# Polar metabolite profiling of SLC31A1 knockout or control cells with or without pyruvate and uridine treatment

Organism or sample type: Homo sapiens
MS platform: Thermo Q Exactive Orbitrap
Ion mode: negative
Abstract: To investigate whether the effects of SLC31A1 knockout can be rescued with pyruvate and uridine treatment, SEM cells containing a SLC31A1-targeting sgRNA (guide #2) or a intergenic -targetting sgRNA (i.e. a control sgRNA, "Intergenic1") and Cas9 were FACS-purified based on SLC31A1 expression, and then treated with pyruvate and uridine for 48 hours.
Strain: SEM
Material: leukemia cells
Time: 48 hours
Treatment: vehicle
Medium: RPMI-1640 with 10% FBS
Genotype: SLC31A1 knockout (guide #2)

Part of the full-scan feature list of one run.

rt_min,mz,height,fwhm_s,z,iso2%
9.00,345.083,2.4e5,13,-,-
9.00,363.093,2.4e5,4,-,-
9.02,334.047,1.1e5,6,-,-
9.02,381.049,8.2e4,7,-,-
9.02,508.084,7.5e4,25,-,-
9.02,272.089,5.8e5,65,-,-
9.02,139.004,5.1e5,25,-,-
9.02,335.043,4.3e5,6,-,-
9.02,324.066,4.3e5,28,-,-
9.02,248.974,2.6e5,4,-,-
9.04,540.054,1.7e5,15,1,-
9.04,663.107,9.5e4,12,-,-
9.05,838.141,8.8e5,9,-,-
9.05,389.013,7.7e5,16,-,-
9.05,571.054,6.9e5,4,-,-
9.05,423.079,6.6e5,9,1,-
9.05,234.992,5.4e5,4,-,-
9.05,379.069,4.9e5,9,-,-
9.05,441.089,4.7e5,17,-,-
9.05,392.092,4.2e5,18,-,-
9.05,411.105,2.8e5,12,-,-
9.05,319.049,2.4e5,4,-,-
9.05,399.079,2.0e5,4,-,-
9.05,353.009,2.0e5,4,-,-
9.05,589.103,2.0e5,4,-,-
9.07,379.089,7.1e5,18,1,-
9.07,332.076,6.3e5,21,-,-
9.07,135.056,5.6e5,46,-,-
9.07,301.057,4.1e5,12,-,-
9.07,371.084,2.5e5,15,1,-
9.07,258.985,2.0e5,4,-,-
9.07,451.073,1.9e5,21,-,-
9.07,265.020,1.9e5,4,-,-
9.07,393.095,1.9e5,4,-,-
9.09,291.072,2.5e5,10,-,-
9.10,131.046,1.5e6,12,-,-
9.10,154.015,5.5e5,41,-,-
9.10,161.046,5.3e5,7,-,-
9.10,95.014,5.2e5,18,-,-
9.10,175.074,4.4e5,10,-,-
